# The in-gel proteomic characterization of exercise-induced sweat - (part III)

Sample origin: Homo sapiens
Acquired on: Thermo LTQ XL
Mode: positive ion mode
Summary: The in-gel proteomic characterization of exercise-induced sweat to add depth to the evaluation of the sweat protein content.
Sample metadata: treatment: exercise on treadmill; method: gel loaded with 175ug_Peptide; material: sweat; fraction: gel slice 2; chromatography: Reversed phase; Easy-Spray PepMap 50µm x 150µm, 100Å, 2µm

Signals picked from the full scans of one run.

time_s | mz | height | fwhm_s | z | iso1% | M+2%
866 | 430.854 | 1.3e4 | 18 | - | - | -
866 | 535.850 | 5.9e3 | 26 | - | - | -
866 | 553.855 | 5.6e3 | 73 | - | - | -
866 | 897.735 | 5.6e3 | 34 | - | - | -
868 | 838.780 | 5.4e3 | 13 | - | - | -
871 | 421.004 | 6.7e3 | 69 | - | - | -
871 | 619.807 | 6.7e3 | 31 | - | - | -
871 | 442.908 | 4.3e3 | 16 | - | - | -
873 | 875.744 | 5.1e3 | 15 | - | - | -
873 | 669.785 | 4.7e3 | 11 | - | - | -
874 | 706.803 | 5.7e3 | 25 | - | - | -
874 | 765.750 | 4.0e3 | 15 | - | - | -
874 | 857.743 | 3.7e3 | 12 | - | - | -
875 | 761.760 | 9.0e3 | 31 | - | - | -
875 | 727.783 | 6.8e3 | 43 | - | - | -
875 | 639.832 | 3.5e3 | 9 | - | - | -
876 | 362.854 | 4.7e3 | 13 | - | - | -
876 | 881.764 | 4.5e3 | 14 | - | - | -
878 | 696.787 | 5.1e3 | 13 | - | - | -
878 | 578.883 | 3.6e3 | 8 | - | - | -
879 | 1020.741 | 4.2e3 | 14 | - | - | -
882 | 891.718 | 5.0e3 | 25 | - | - | -
884 | 581.891 | 5.1e3 | 11 | - | - | -
885 | 884.765 | 6.5e3 | 41 | - | - | -
885 | 606.772 | 6.5e3 | 62 | - | - | -
885 | 373.900 | 4.2e3 | 30 | - | - | -
885 | 907.687 | 4.0e3 | 20 | - | - | -
887 | 1114.729 | 6.1e3 | 10 | - | - | -
887 | 875.746 | 5.0e3 | 19 | - | - | -
888 | 535.850 | 5.4e3 | 39 | - | - | -
888 | 360.915 | 4.5e3 | 5 | - | - | -
890 | 628.787 | 6.8e3 | 33 | - | - | -
891 | 897.735 | 5.3e3 | 24 | - | - | -
891 | 1092.739 | 5.2e3 | 26 | - | - | -
892 | 838.780 | 4.9e3 | 12 | - | - | -
892 | 693.807 | 4.7e3 | 6 | - | - | -
892 | 639.833 | 4.3e3 | 16 | - | - | -
892 | 745.788 | 3.4e3 | 14 | - | - | -
893 | 566.889 | 4.3e3 | 26 | - | - | -
894 | 436.872 | 5.2e3 | 15 | - | - | -
896 | 588.838 | 6.0e3 | 15 | - | - | -
896 | 403.852 | 5.0e3 | 63 | - | - | -
896 | 452.882 | 3.7e3 | 8 | - | - | -
897 | 763.799 | 6.2e3 | 15 | - | - | -
897 | 615.832 | 3.1e3 | 7 | - | - | -
898 | 832.760 | 7.0e3 | 10 | - | - | -
898 | 582.803 | 4.3e3 | 22 | - | - | -
898 | 442.908 | 4.2e3 | 4 | - | - | -
899 | 440.870 | 7.6e3 | 35 | - | - | -
899 | 557.832 | 6.6e3 | 54 | - | - | -
899 | 886.740 | 4.9e3 | 10 | - | - | -
899 | 734.846 | 4.4e3 | 25 | - | - | -
899 | 968.796 | 3.9e3 | 6 | - | - | -
900 | 891.718 | 5.4e3 | 8 | - | - | -
900 | 421.862 | 3.6e3 | 21 | - | - | -
900 | 560.812 | 2.9e3 | 7 | - | - | -
901 | 669.785 | 4.4e3 | 11 | - | - | -
902 | 524.901 | 4.2e3 | 7 | - | - | -
903 | 415.038 | 4.6e3 | 56 | - | - | -
903 | 577.899 | 4.2e3 | 16 | - | - | -
903 | 661.822 | 3.3e3 | 11 | - | - | -
905 | 454.902 | 6.3e3 | 20 | - | - | -
908 | 738.771 | 5.3e3 | 32 | - | - | -
908 | 900.735 | 4.4e3 | 19 | - | - | -
908 | 745.789 | 4.2e3 | 12 | - | - | -
908 | 649.766 | 3.5e3 | 10 | - | - | -
909 | 1163.667 | 4.0e3 | 7 | - | - | -
909 | 470.873 | 3.6e3 | 14 | - | - | -
910 | 700.825 | 4.9e3 | 17 | - | - | -
912 | 781.825 | 5.5e3 | 23 | - | - | -
912 | 436.871 | 5.3e3 | 7 | - | - | -
912 | 619.807 | 4.4e3 | 32 | - | - | -
912 | 429.089 | 2.9e3 | 13 | - | - | -
913 | 487.824 | 3.2e3 | 9 | - | - | -
916 | 421.004 | 6.8e3 | 25 | - | - | -
917 | 968.798 | 4.9e3 | 22 | - | - | -
918 | 772.770 | 3.9e3 | 17 | - | - | -
918 | 763.799 | 3.9e3 | 10 | - | - | -
918 | 590.853 | 3.8e3 | 12 | - | - | -
918 | 446.826 | 3.5e3 | 14 | - | - | -
919 | 560.812 | 4.5e3 | 10 | - | - | -
920 | 400.985 | 3.4e3 | 14 | - | - | -
922 | 392.909 | 4.6e3 | 55 | - | - | -
924 | 754.807 | 5.6e3 | 19 | - | - | -
925 | 561.876 | 4.9e3 | 20 | - | - | -
927 | 628.787 | 5.5e3 | 69 | - | - | -
927 | 787.750 | 3.5e3 | 11 | - | - | -
928 | 884.765 | 4.5e3 | 42 | - | - | -
928 | 452.881 | 4.1e3 | 12 | - | - | -
928 | 674.853 | 3.8e3 | 22 | - | - | -
928 | 1098.756 | 3.7e3 | 14 | - | - | -
931 | 763.799 | 4.3e3 | 28 | - | - | -
931 | 587.855 | 3.8e3 | 15 | - | - | -
931 | 857.739 | 3.6e3 | 13 | - | - | -
931 | 742.747 | 3.2e3 | 10 | - | - | -
933 | 446.889 | 5.0e3 | 38 | - | - | -
933 | 591.808 | 3.9e3 | 9 | - | - | -
937 | 897.736 | 4.2e3 | 6 | - | - | -
937 | 724.814 | 4.0e3 | 14 | - | - | -
937 | 614.811 | 3.6e3 | 10 | - | - | -
